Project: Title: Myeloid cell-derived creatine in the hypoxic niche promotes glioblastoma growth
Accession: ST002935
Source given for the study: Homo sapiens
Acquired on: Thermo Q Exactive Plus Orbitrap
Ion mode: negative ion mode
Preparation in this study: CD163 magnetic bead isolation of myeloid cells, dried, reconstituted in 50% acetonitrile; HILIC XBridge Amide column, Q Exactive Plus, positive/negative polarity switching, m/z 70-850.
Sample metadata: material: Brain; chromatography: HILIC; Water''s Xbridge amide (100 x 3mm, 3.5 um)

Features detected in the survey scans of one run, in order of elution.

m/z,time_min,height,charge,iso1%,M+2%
227.0925,5.42,1.5e5,-,-,-
282.0345,5.42,1.5e5,-,-,-
259.0404,5.42,1.3e5,-,-,-
254.2207,5.42,1.3e5,-,-,-
175.0975,5.42,1.1e5,-,-,-
88.0040,5.42,1.1e5,-,-,-
602.3027,5.42,1.0e5,-,-,-
155.0463,5.42,9.0e4,-,-,-
218.0821,5.45,1.1e6,-,-,-
582.3790,5.45,6.0e5,-,-,-
111.0521,5.45,4.4e5,-,-,-
612.3322,5.45,2.3e5,-,-,-
121.0659,5.45,2.2e5,-,-,-
169.0618,5.45,2.0e5,-,-,-
111.0285,5.45,1.4e5,-,-,-
366.1410,5.45,1.4e5,-,-,-
267.2328,5.45,1.2e5,-,-,-
227.0674,5.45,1.2e5,-,-,-
148.9991,5.45,1.1e5,-,-,-
97.0406,5.45,9.6e4,-,-,-
313.2019,5.45,8.5e4,-,-,-
199.1704,5.45,8.4e4,-,-,-
154.0147,5.45,6.3e4,-,-,-
236.0927,5.49,1.7e6,-,-,-
436.2835,5.49,6.1e5,1,30,-
156.0415,5.49,4.5e5,-,-,-
301.0516,5.49,3.4e5,-,-,-
111.0562,5.49,2.3e5,-,-,-
275.1037,5.49,1.8e5,-,-,-
273.0556,5.49,1.0e5,-,-,-
226.1082,5.49,9.2e4,-,-,-
277.0961,5.49,8.0e4,-,-,-
460.2837,5.49,6.9e4,-,-,-
225.0879,5.49,6.4e4,-,-,-
101.0243,5.52,1.4e6,-,-,-
169.9917,5.52,1.3e6,1,8,6
554.3474,5.52,8.2e5,1,36,-
206.0822,5.52,5.0e5,-,-,-
172.0364,5.52,3.2e5,-,-,-
165.0404,5.52,2.7e5,-,-,-
